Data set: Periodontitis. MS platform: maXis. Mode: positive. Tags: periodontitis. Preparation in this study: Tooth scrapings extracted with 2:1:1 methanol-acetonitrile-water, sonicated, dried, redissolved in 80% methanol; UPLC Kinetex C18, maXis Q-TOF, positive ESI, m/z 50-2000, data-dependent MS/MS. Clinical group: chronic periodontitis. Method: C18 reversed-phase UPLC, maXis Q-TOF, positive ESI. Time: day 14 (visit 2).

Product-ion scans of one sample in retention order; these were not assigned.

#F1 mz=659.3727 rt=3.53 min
Top (50-100%)	659.3701 253.1667
High (20-50%)	261.1428
Mid (5-20%)	602.3112 530.3204 510.2298 400.2246 399.2370 398.1695 383.1890 382.2130 254.1634 243.1282 225.1208 215.1434 185.1675 185.1292 148.0596 129.0994 120.0824 110.0716 102.0565

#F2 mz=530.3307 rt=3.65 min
Top (50-100%)	530.3284
Mid (5-20%)	418.2398 417.2446 271.1765 254.1609 225.1261 175.1202
Low (0-5%)	527.8171 510.8464 492.8465 468.8868 465.1521 453.7752 400.1879 399.2379 369.2292 253.1708 229.1568 228.1734 227.1059 203.0911 197.1292

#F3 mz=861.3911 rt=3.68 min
Top (50-100%)	861.3847
Mid (5-20%)	854.3922 850.1414 159.0924 136.0760 130.0654 120.0788
Low (0-5%)	857.6326 857.5070 856.8897 856.1260 855.1580 854.6308 854.1299 853.8635 852.8680 850.6456 850.3812 849.9062 846.1287 834.0985 832.8425

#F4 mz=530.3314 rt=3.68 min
Top (50-100%)	530.3265
Mid (5-20%)	418.2467 417.2454 271.1754 225.1216
Low (0-5%)	492.8369 484.2148 474.8256 456.1671 371.2377 253.1699 229.1563 228.1717 226.1267 215.1429 201.1242 197.1304 175.1176 158.0906 155.1193 127.0866 120.0802

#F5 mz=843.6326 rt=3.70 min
Top (50-100%)	843.6251
Mid (5-20%)	159.0918
Low (0-5%)	839.6109 839.1270 837.0843 834.8659 833.5563 833.1218 832.8942 832.8387 832.1331 819.5436 815.8932 815.4216 815.1085 808.2191 807.8460 804.2213 774.6311 173.0853 136.0805 130.0668

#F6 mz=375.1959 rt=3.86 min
Top (50-100%)	375.1949 354.8856
High (20-50%)	372.8947 369.1827 360.1999 357.8835 356.8813 355.8893 337.8745 336.8799 320.8653 300.1384
Mid (5-20%)	352.9184 334.1567 314.9731 303.1445 243.1033 201.1180 173.1294 155.1189 134.9414 120.0838

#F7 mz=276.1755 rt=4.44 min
Top (50-100%)	234.9528
High (20-50%)	252.9655 216.9404 198.9323
Mid (5-20%)	276.1750 259.9698 257.9688 239.9323 236.9516 235.9511 230.9350 218.9352 215.0851 180.9491 162.9375
Low (0-5%)	266.9501 254.9619 239.9569 221.9240 214.9121 134.9398 105.0687

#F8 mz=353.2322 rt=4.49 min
Top (50-100%)	353.2303
Mid (5-20%)	339.2103 338.8734 338.2148 331.2039 329.8895 321.0457 320.8969 316.8890 309.8994 300.8985 299.9211 290.8987 264.8943 249.9162 240.9211 236.9079 232.9343 212.9235 201.9368 200.8942 194.9108

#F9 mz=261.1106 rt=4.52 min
Top (50-100%)	261.1120
High (20-50%)	235.9483 234.9526 230.9272
Mid (5-20%)	245.9802 244.9368 242.9424 239.9142 237.9868 236.9520 232.8637 228.9353 226.9286 218.9343 216.9446 212.9226 198.9582 182.9488 180.9501 134.9418 133.9741 124.9706

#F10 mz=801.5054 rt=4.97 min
Top (50-100%)	801.4993
High (20-50%)	374.2448 159.0909
Mid (5-20%)	773.5197 688.4163 548.3456 503.3414 462.2392 428.2670 413.2550 375.2448 361.2505 318.1924 315.1820 300.1693 298.1537 272.1778 261.1602 227.1766 204.1118 199.1772 129.1013

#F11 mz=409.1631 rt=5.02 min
Top (50-100%)	409.1631
Mid (5-20%)	395.1953 382.8470 372.2875 371.3787 361.2280 357.8607 354.8724 351.8848 350.8772 347.0711 340.0089 334.8569 313.8762 312.9292 297.8511 280.8898 261.8925 242.9403 239.8614 232.9373 224.9196

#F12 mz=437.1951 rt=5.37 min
Top (50-100%)	437.1932
Mid (5-20%)	414.8953 396.8807 378.8666 368.8835 362.8655 359.8859 352.8694 350.8743 338.8611 329.8877 314.8556 304.1283 303.1243
Low (0-5%)	432.8571 414.1647 397.8762 379.9355 356.8871 332.8644 313.8164 311.8889
